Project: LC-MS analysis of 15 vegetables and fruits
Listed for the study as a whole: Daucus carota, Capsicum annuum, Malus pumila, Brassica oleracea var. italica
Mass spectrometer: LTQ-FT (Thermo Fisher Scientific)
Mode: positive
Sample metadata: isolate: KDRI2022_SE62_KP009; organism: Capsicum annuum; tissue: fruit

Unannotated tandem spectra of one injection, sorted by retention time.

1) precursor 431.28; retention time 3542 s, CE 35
<mz_values>159.13 173.06 189.07 211.24 229.12 255.19 257.30 265.28 267.18 283.18 285.12 301.20 351.20 367.32 369.15 377.28 395.18 413.16</mz_values>
<intensity_values>9 12 18 7 13 9 17 9 16 16 38 11 9 8 15 10 39 100</intensity_values>

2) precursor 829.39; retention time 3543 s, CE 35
<mz_values>250.09 265.04 282.02 291.08 293.12 309.13 310.13 338.34 354.98 356.14 439.41 474.17 483.11 619.31 722.81 723.42 767.20 811.36</mz_values>
<intensity_values>100 4 3 8 31 3 4 10 5 36 3 60 3 19 2 75 4 36</intensity_values>

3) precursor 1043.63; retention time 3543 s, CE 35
<mz_values>294.74 361.00 435.21 583.56 584.38 595.78 665.63 863.45 879.60 936.02 952.54 969.71 999.63 1011.49 1025.58</mz_values>
<intensity_values>8 22 12 26 8 13 15 53 5 20 38 11 13 6 100</intensity_values>

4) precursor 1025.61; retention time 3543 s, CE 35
<mz_values>293.22 301.04 364.13 391.98 393.27 515.77 716.61 759.75 781.80 843.61 862.84 873.76 949.51 957.65 981.24 989.64 993.36 1007.53</mz_values>
<intensity_values>21 16 13 12 45 31 61 55 15 15 25 31 22 14 86 16 68 100</intensity_values>

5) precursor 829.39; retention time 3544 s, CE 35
<mz_values>250.08 251.01 291.04 293.23 294.13 310.18 338.23 355.13 356.16 357.18 474.17 475.29 619.28 620.28 723.32 724.45 811.32 812.25</mz_values>
<intensity_values>100 14 4 22 9 5 8 7 38 8 53 18 19 11 59 40 16 10</intensity_values>

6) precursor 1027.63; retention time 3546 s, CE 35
<mz_values>448.23 463.72 501.48 555.80 569.43 653.30 660.60 668.19 701.54 703.22 727.73 793.42 904.36 914.46 951.05 973.97 991.19 995.61</mz_values>
<intensity_values>43 16 14 13 9 37 42 64 25 16 56 24 35 36 30 11 60 100</intensity_values>

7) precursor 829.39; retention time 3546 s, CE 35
<mz_values>250.13 264.96 291.09 293.08 309.24 310.25 338.10 354.99 356.08 429.19 474.26 483.22 601.89 618.02 619.33 723.39 797.17 811.38</mz_values>
<intensity_values>100 6 5 21 6 8 9 5 38 3 54 3 3 3 11 85 3 27</intensity_values>

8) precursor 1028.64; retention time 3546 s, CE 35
<mz_values>476.99 574.50 576.75 616.56 649.11 720.17 812.93 828.49 830.61 848.38 864.37 866.59 932.17 947.22 996.60 1011.31</mz_values>
<intensity_values>11 48 67 29 33 74 42 32 100 15 15 78 32 34 29 44</intensity_values>

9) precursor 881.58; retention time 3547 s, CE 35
<mz_values>260.97 277.21 333.25 402.87 414.27 417.48 499.32 535.47 539.07 573.67 591.85 645.36 665.60 683.33 701.25 715.46 719.86 835.38</mz_values>
<intensity_values>34 36 22 40 24 24 22 31 27 63 24 20 89 41 81 32 66 100</intensity_values>

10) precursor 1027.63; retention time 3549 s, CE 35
<mz_values>359.21 419.00 468.65 482.13 555.78 565.74 587.37 665.41 775.60 845.51 847.29 863.33 881.57 907.71 922.77 995.19 1009.54</mz_values>
<intensity_values>38 49 100 19 14 13 51 29 24 58 74 53 34 38 45 80 46</intensity_values>

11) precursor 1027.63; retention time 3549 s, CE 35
<mz_values>450.24 465.21 579.53 584.38 627.32 656.32 665.54 701.73 719.90 784.75 830.33 966.25 1010.72</mz_values>
<intensity_values>34 20 12 52 71 28 31 60 31 14 37 100 68</intensity_values>

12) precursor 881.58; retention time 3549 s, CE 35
<mz_values>265.37 281.11 325.36 361.09 445.58 507.29 571.30 639.11 665.70 683.35 701.51 719.29 735.35 795.63 807.97 837.41 849.10 863.30</mz_values>
<intensity_values>11 9 9 16 20 23 14 9 20 16 100 41 11 27 21 40 32 41</intensity_values>

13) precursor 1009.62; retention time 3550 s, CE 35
<mz_values>303.27 363.29 389.44 413.26 540.83 559.31 573.57 663.42 664.44 721.35 725.83 793.08 829.73 847.36 861.48 863.57 873.65 991.71</mz_values>
<intensity_values>24 40 21 68 35 18 45 30 22 45 31 23 26 40 34 100 31 54</intensity_values>

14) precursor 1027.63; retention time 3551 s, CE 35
<mz_values>328.39 847.90 881.11 1009.17</mz_values>
<intensity_values>10 43 100 55</intensity_values>

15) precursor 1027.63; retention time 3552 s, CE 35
<mz_values>507.03 631.67 729.89 732.26 747.34 812.66 866.56 942.36</mz_values>
<intensity_values>82 62 100 65 51 71 25 61</intensity_values>

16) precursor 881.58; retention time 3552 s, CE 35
<mz_values>281.43 415.62 417.38 421.47 491.45 499.48 503.37 527.80 551.44 643.45 666.94 683.55 701.48 719.53 809.73 820.50 837.45 863.64</mz_values>
<intensity_values>73 50 23 21 26 21 30 26 24 18 16 20 39 43 17 16 65 100</intensity_values>

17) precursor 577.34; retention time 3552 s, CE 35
<mz_values>229.10 241.03 265.24 283.14 285.16 349.35 367.28 369.24 377.37 395.29 413.17 414.28 431.12 523.24 540.28 541.27 558.35 559.27</mz_values>
<intensity_values>8 8 10 8 15 8 8 8 11 42 47 7 61 26 7 43 6 100</intensity_values>

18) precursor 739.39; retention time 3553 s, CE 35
<mz_values>227.11 229.23 231.17 257.26 276.27 395.32 412.58 413.39 414.38 431.27 541.22 557.27 559.19 575.08 593.31 695.47 714.26 721.49</mz_values>
<intensity_values>55 79 32 54 36 41 37 100 51 39 53 39 67 62 36 33 38 71</intensity_values>

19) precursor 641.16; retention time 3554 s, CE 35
<mz_values>255.23 276.28 301.23 329.33 333.29 367.02 385.40 387.23 392.08 479.03 487.31 494.60 535.25 537.59 556.43 570.76 604.78 623.02</mz_values>
<intensity_values>10 13 14 29 26 11 16 16 20 32 12 16 9 11 11 15 43 100</intensity_values>

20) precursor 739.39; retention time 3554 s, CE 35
<mz_values>242.14 267.42 285.12 319.88 359.42 395.44 413.23 414.34 430.65 431.34 559.38 576.62 577.45 619.38 694.19 702.33 720.35 721.59</mz_values>
<intensity_values>19 25 48 25 28 25 72 16 16 45 22 23 45 21 23 25 35 100</intensity_values>

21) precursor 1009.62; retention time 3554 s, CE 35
<mz_values>333.46 347.22 379.15 395.47 413.22 431.40 435.34 438.92 541.30 571.20 573.11 597.12 701.73 723.56 847.51 965.72 973.85 991.50</mz_values>
<intensity_values>52 38 29 24 100 38 85 28 23 29 37 26 25 28 36 23 49 95</intensity_values>

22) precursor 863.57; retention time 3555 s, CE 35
<mz_values>247.01 257.23 267.10 325.39 411.20 413.37 433.52 501.29 538.98 597.01 619.90 683.35 701.41 713.11 801.33 819.36 828.00 845.38</mz_values>
<intensity_values>11 10 10 9 8 17 8 6 9 7 7 12 23 7 8 100 7 13</intensity_values>

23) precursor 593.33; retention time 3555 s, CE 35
<mz_values>180.96 223.09 258.19 283.38 311.06 358.91 378.36 396.86 414.77 430.39 432.24 455.84 504.76 514.76 549.17 558.43 576.30 577.19</mz_values>
<intensity_values>9 15 9 12 9 13 18 34 9 18 9 10 11 14 19 47 100 18</intensity_values>

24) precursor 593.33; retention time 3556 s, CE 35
<mz_values>196.93 229.08 257.35 267.13 285.24 301.18 303.14 309.31 367.27 369.20 377.23 395.28 413.23 429.11 431.40 539.35 557.32 575.26</mz_values>
<intensity_values>15 18 33 24 42 21 17 15 20 21 34 68 84 17 26 20 88 100</intensity_values>

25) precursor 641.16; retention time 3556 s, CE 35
<mz_values>195.97 208.86 211.20 349.49 392.96 459.52 460.93 475.04 486.52 495.21 498.73 537.15 568.53 569.27 589.30 609.32 622.39 622.99</mz_values>
<intensity_values>20 27 19 20 38 22 44 34 23 35 25 37 20 35 30 24 28 100</intensity_values>

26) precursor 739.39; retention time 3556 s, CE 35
<mz_values>269.21 283.27 285.21 349.00 395.49 413.31 414.42 415.39 430.48 447.31 505.34 557.43 559.35 576.29 577.22 703.42 718.96 721.27</mz_values>
<intensity_values>25 28 51 28 25 83 23 24 49 30 24 35 100 36 51 47 23 82</intensity_values>

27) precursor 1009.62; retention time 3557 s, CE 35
<mz_values>285.36 351.64 359.65 377.48 395.19 401.29 413.33 431.36 443.47 497.00 555.58 557.33 701.77 705.69 720.28 735.69 963.92 991.53</mz_values>
<intensity_values>66 60 74 58 52 61 94 56 52 74 54 96 52 66 85 69 60 100</intensity_values>

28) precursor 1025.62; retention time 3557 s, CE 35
<mz_values>287.31 301.31 434.25 509.53 530.99 617.24 655.07 831.41 871.47 933.94 981.19 1007.49 1008.73 1025.93</mz_values>
<intensity_values>11 18 25 17 15 53 30 11 31 25 45 31 20 100</intensity_values>

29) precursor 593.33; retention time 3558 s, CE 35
<mz_values>255.34 257.02 265.25 266.98 283.21 349.35 351.44 367.33 377.01 393.22 395.29 411.12 413.23 429.30 431.19 539.27 557.30 575.28</mz_values>
<intensity_values>27 17 16 24 23 16 22 24 21 21 66 22 66 21 58 23 40 100</intensity_values>

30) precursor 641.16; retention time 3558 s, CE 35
<mz_values>269.28 307.22 312.35 321.12 323.19 393.18 464.10 481.15 520.60 537.22 561.31 579.42 597.20 605.22 605.89 608.94 623.17 631.87</mz_values>
<intensity_values>10 10 11 9 26 16 13 21 8 9 10 9 22 61 12 14 100 9</intensity_values>

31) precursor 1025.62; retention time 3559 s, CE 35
<mz_values>371.41 447.65 482.04 495.72 555.40 617.35 717.51 735.05 746.75 825.48 879.08 981.31</mz_values>
<intensity_values>60 28 55 35 17 17 25 18 54 15 50 100</intensity_values>

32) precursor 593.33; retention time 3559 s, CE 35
<mz_values>284.97 288.11 352.39 378.44 396.21 397.20 432.27 446.62 447.25 448.29 506.26 522.49 536.44 550.14 558.50 559.18 576.33 577.53</mz_values>
<intensity_values>16 18 36 20 50 19 54 46 21 23 17 18 17 17 39 26 100 23</intensity_values>

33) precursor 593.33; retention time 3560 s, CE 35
<mz_values>231.07 255.13 257.17 283.17 285.21 301.24 309.27 349.28 377.23 395.20 413.32 429.32 431.29 445.26 447.35 556.87 557.48 575.21</mz_values>
<intensity_values>19 21 18 28 34 25 15 16 27 86 38 16 43 18 18 24 34 100</intensity_values>

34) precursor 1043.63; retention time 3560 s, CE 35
<mz_values>415.55 502.75 528.41 589.60 699.26 755.24 822.07 866.53 872.30 880.55 967.37 986.91 1026.36</mz_values>
<intensity_values>29 55 14 55 41 21 34 35 100 15 37 24 54</intensity_values>

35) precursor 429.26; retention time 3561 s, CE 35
<mz_values>156.95 211.22 215.24 227.22 253.20 255.08 265.26 267.16 281.20 283.17 299.39 313.25 355.31 365.22 367.32 393.28 410.59 411.34</mz_values>
<intensity_values>12 14 13 27 24 73 17 12 24 90 18 12 19 18 15 39 23 100</intensity_values>

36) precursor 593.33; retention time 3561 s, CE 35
<mz_values>284.92 285.86 308.94 378.23 384.40 388.49 396.29 414.14 430.34 432.35 448.09 458.29 477.45 552.45 566.11 567.37 575.96 576.59</mz_values>
<intensity_values>47 29 26 26 41 25 100 36 25 54 58 37 39 25 32 57 40 90</intensity_values>

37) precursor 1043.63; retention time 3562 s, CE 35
<mz_values>601.69 684.46 706.71 708.31 765.57 773.30 802.69 838.79 999.72 1008.04 1026.48 1043.71</mz_values>
<intensity_values>38 50 73 20 63 38 17 20 35 17 94 100</intensity_values>

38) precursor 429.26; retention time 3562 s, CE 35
<mz_values>159.12 161.09 173.11 187.09 225.06 227.23 229.17 241.14 253.19 255.18 265.14 280.93 283.16 337.37 347.32 375.34 393.19 411.16</mz_values>
<intensity_values>17 14 16 13 14 22 12 11 15 35 26 10 100 11 10 12 29 92</intensity_values>

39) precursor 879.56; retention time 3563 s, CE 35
<mz_values>297.40 415.50 461.49 463.47 467.14 563.76 605.17 619.54 651.72 663.63 699.61 715.19 717.25 759.38 801.03 835.17 836.22 861.36</mz_values>
<intensity_values>10 8 5 10 4 3 3 3 5 5 15 6 21 4 6 100 18 28</intensity_values>

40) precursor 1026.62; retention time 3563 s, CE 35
<mz_values>553.83 558.01 559.55 582.19 699.77 708.52 715.72 737.45 740.00 821.53 827.72 864.75 973.23 982.17</mz_values>
<intensity_values>32 69 42 88 29 37 75 93 100 66 44 69 41 22</intensity_values>

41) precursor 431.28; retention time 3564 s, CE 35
<mz_values>173.08 175.09 187.12 189.14 227.10 229.15 255.17 257.18 265.19 267.25 285.19 309.10 327.15 351.15 369.16 377.29 395.27 413.28</mz_values>
<intensity_values>15 14 13 30 16 17 12 26 18 27 49 13 13 14 31 11 30 100</intensity_values>

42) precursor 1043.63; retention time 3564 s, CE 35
<mz_values>409.20 423.89 634.94 654.41 674.37 699.80 719.21 807.40 879.21 896.28 897.22 999.37 1011.62 1025.45 1043.80</mz_values>
<intensity_values>46 44 64 87 48 100 60 74 16 44 91 48 71 71 22</intensity_values>

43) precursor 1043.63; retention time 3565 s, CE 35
<mz_values>335.54 430.95 444.81 540.59 564.26 598.40 675.50 748.46 752.93 863.60 873.66 889.35 1026.12 1027.69</mz_values>
<intensity_values>24 35 18 14 11 24 33 26 15 32 100 57 15 40</intensity_values>

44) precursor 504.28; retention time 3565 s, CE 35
<mz_values>204.89 224.88 274.83 297.03 309.26 310.29 313.95 332.27 338.47 350.21 384.24 408.38 420.46 428.12 439.72 468.48 486.20 487.51</mz_values>
<intensity_values>20 16 8 9 9 9 10 30 17 9 12 7 9 10 15 18 100 18</intensity_values>

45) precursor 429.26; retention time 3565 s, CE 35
<mz_values>159.04 161.09 171.04 173.16 185.10 201.07 225.16 227.21 229.21 253.29 255.18 265.27 281.20 283.20 365.28 375.15 393.32 411.19</mz_values>
<intensity_values>14 10 11 9 11 10 15 23 20 17 57 21 16 100 17 10 36 100</intensity_values>

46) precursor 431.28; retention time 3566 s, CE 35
<mz_values>159.07 163.04 173.08 175.05 189.15 227.02 257.08 267.23 283.24 285.21 295.17 309.18 369.37 377.41 395.27 396.13 412.63 413.32</mz_values>
<intensity_values>12 11 20 11 16 17 36 19 12 67 10 10 15 14 73 10 15 100</intensity_values>

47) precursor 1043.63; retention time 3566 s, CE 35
<mz_values>433.33 457.13 479.77 571.59 606.37 701.77 735.63 778.62 780.61 863.52 904.23 1011.31 1025.52</mz_values>
<intensity_values>30 16 45 11 27 20 26 33 42 100 31 9 28</intensity_values>

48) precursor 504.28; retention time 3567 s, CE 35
<mz_values>203.02 227.91 258.12 259.46 279.89 281.14 282.36 312.37 314.01 332.18 342.31 345.38 402.25 426.06 468.29 475.77 486.25 504.08</mz_values>
<intensity_values>22 11 20 9 12 16 14 12 25 12 27 19 14 10 32 10 100 28</intensity_values>

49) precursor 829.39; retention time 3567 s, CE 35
<mz_values>250.10 265.03 291.21 293.17 310.30 338.26 355.16 356.16 395.16 438.99 446.24 474.22 483.26 500.35 602.12 619.26 723.35 811.40</mz_values>
<intensity_values>100 6 2 29 3 12 6 35 2 2 4 60 2 4 9 24 95 20</intensity_values>

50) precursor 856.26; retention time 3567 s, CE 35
<mz_values>374.86 392.89 443.01 461.11 465.31 479.07 501.06 518.84 536.99 569.11 587.02 605.08 622.28 622.96 641.03 693.28 784.19 785.16</mz_values>
<intensity_values>8 8 12 10 9 17 13 11 17 43 87 89 26 100 19 12 7 11</intensity_values>

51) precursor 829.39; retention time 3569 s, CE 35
<mz_values>250.10 265.06 282.04 291.10 293.18 310.29 338.11 355.07 356.16 457.16 474.15 482.93 500.26 602.24 619.32 723.35 797.41 811.46</mz_values>
<intensity_values>100 6 5 6 23 6 12 6 29 3 50 2 4 2 27 49 2 19</intensity_values>

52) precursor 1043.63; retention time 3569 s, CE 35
<mz_values>359.15 431.02 735.35 744.53 779.65 846.17 863.62 872.34 896.39 926.86 930.39 940.32 983.30 1011.39</mz_values>
<intensity_values>81 55 13 50 33 84 21 100 62 37 30 18 48 14</intensity_values>

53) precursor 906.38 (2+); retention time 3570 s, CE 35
<mz_values>330.31 431.43 612.01 619.59 744.50 769.38 798.65 844.91 880.99 881.64 888.07 890.33 977.96 993.03 1010.22 1503.51</mz_values>
<intensity_values>9 4 13 40 34 5 30 45 27 29 6 100 6 10 6 22</intensity_values>

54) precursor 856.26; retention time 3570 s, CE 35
<mz_values>321.08 339.07 356.82 443.25 461.35 541.12 550.87 568.81 569.42 587.03 605.08 622.18 622.80 640.71 713.01 766.81 784.33 802.63</mz_values>
<intensity_values>7 9 8 12 8 6 12 15 12 70 100 17 67 17 7 11 17 7</intensity_values>

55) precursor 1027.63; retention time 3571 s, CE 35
<mz_values>345.08 393.45 503.39 537.34 547.57 556.66 557.68 569.88 655.88 676.51 685.49 701.57 719.46 881.91 983.40 995.71 1009.53</mz_values>
<intensity_values>16 17 26 18 19 9 30 15 11 16 19 78 14 25 74 100 68</intensity_values>

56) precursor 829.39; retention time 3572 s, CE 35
<mz_values>250.13 264.98 291.09 293.12 309.26 310.17 338.25 355.14 356.21 429.15 439.44 457.10 474.18 602.24 619.32 723.47 767.36 811.30</mz_values>
<intensity_values>100 7 13 32 3 6 9 9 32 3 3 3 56 3 22 77 3 23</intensity_values>

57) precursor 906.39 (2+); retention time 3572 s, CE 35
<mz_values>302.24 333.59 471.49 478.25 703.51 759.70 802.57 820.51 828.23 845.03 874.11 886.58 887.67 890.42 1141.29 1455.80</mz_values>
<intensity_values>29 30 25 19 38 33 33 23 26 32 32 16 100 54 67 18</intensity_values>

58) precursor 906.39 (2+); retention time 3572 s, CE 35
<mz_values>613.27 645.30 796.34 798.96 811.71 812.73 813.80 827.85 828.95 835.94 844.42 865.51 872.28 874.41 876.35 881.49 890.34 1167.26</mz_values>
<intensity_values>11 10 13 20 40 14 14 47 20 11 14 9 17 29 13 15 100 10</intensity_values>

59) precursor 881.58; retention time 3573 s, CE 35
<mz_values>291.26 403.61 535.52 553.72 563.33 596.88 603.65 633.31 683.00 683.80 690.43 701.07 701.72 719.61 809.40 837.38 850.46 863.54</mz_values>
<intensity_values>23 28 40 30 23 57 23 30 24 32 39 23 84 66 21 53 24 100</intensity_values>

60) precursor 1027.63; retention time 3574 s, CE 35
<mz_values>506.18 574.68 645.62 681.69 701.68 702.57 719.52 738.16 847.60 865.69 872.47 937.39 995.44 1009.86</mz_values>
<intensity_values>29 14 6 19 7 12 15 8 17 31 19 15 100 10</intensity_values>

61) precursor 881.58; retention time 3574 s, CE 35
<mz_values>255.32 369.43 397.30 405.36 424.13 429.36 469.58 553.75 665.70 683.38 701.52 719.69 794.95 819.64 836.98 838.27 845.61 863.36</mz_values>
<intensity_values>13 21 39 31 24 22 17 28 13 12 100 40 12 25 42 53 30 39</intensity_values>

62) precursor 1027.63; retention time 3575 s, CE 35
<mz_values>389.67 412.31 417.17 427.61 499.36 538.57 552.37 553.56 702.77 745.47 760.55 848.18 883.55 996.49 1010.51</mz_values>
<intensity_values>19 9 62 48 34 25 16 39 49 19 23 11 46 100 64</intensity_values>

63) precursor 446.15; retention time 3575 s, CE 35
<mz_values>126.83 144.92 212.97 230.85 246.87 248.25 248.95 253.11 338.76 349.11 357.04 374.84 391.93 392.87 410.13 410.89 427.65 428.36</mz_values>
<intensity_values>4 3 6 50 2 3 41 2 1 2 7 28 7 100 3 39 3 6</intensity_values>

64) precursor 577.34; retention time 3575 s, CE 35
<mz_values>257.17 265.27 267.24 281.25 283.24 285.22 337.06 339.26 351.27 367.31 377.28 395.31 413.18 431.24 523.29 541.19 558.72 559.40</mz_values>
<intensity_values>8 9 8 9 8 17 7 11 10 8 21 59 47 49 23 46 11 100</intensity_values>

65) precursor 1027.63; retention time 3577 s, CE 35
<mz_values>347.21 400.46 918.58 995.58 997.48</mz_values>
<intensity_values>59 18 100 59 37</intensity_values>

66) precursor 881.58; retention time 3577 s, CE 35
<mz_values>399.04 419.35 453.18 539.00 555.41 571.78 573.28 580.41 600.60 701.58 718.98 719.89 758.70 825.24 827.36 837.30 863.47 881.61</mz_values>
<intensity_values>10 11 11 16 21 11 8 11 5 29 7 30 13 8 8 100 14 20</intensity_values>

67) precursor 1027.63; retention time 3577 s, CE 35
<mz_values>304.33 492.61 549.03 555.68 620.71 646.10 648.78 675.45 684.67 701.80 702.55 718.89 760.52 939.76 949.41 975.19 1010.98</mz_values>
<intensity_values>42 24 17 100 47 79 16 42 27 27 43 16 61 19 24 14 30</intensity_values>

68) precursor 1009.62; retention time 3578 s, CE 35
<mz_values>333.25 353.29 369.40 413.39 431.36 475.00 559.44 575.42 603.00 647.56 683.64 701.51 721.28 829.37 847.49 861.51 863.63 964.72</mz_values>
<intensity_values>48 29 28 100 25 54 54 58 37 44 99 26 55 88 61 34 72 28</intensity_values>

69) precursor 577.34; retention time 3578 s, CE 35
<mz_values>255.14 257.23 267.13 285.19 325.19 349.36 367.31 369.33 377.34 395.22 413.23 414.34 429.35 431.17 522.86 523.54 541.32 559.24</mz_values>
<intensity_values>7 8 9 12 6 9 7 9 17 47 48 11 7 58 8 16 50 100</intensity_values>

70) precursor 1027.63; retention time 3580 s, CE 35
<mz_values>413.48 479.86 515.41 528.57 530.36 540.55 558.14 563.93 683.58 803.64 968.89 1010.63 1027.93</mz_values>
<intensity_values>20 25 26 65 15 21 13 100 94 26 25 27 52</intensity_values>

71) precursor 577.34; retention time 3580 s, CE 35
<mz_values>228.96 267.30 283.18 285.17 349.28 351.12 369.26 377.35 395.38 413.18 414.20 429.33 431.25 497.23 523.35 541.29 558.67 559.31</mz_values>
<intensity_values>8 10 11 14 8 11 14 14 47 59 10 8 58 10 22 53 14 100</intensity_values>

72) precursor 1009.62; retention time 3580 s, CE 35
<mz_values>285.19 303.29 337.31 383.16 413.39 555.65 559.40 575.42 683.48 701.44 721.41 793.67 829.40 863.52 873.45 947.26 973.61 991.59</mz_values>
<intensity_values>21 21 19 21 50 33 39 19 24 21 41 18 32 62 21 19 25 100</intensity_values>

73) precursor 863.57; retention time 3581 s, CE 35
<mz_values>267.36 269.30 277.11 285.23 295.07 319.45 361.53 413.28 439.39 475.26 555.53 573.42 575.32 683.60 700.71 701.46 727.40 819.33</mz_values>
<intensity_values>60 20 22 29 35 25 18 100 50 23 19 19 40 49 35 96 57 79</intensity_values>

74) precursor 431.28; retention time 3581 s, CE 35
<mz_values>158.94 173.05 188.99 227.20 256.21 258.36 265.11 266.09 267.20 283.26 284.33 285.16 286.18 296.16 395.66 396.36 413.20 414.25</mz_values>
<intensity_values>17 17 31 20 19 22 25 28 28 41 48 54 60 16 23 42 20 100</intensity_values>
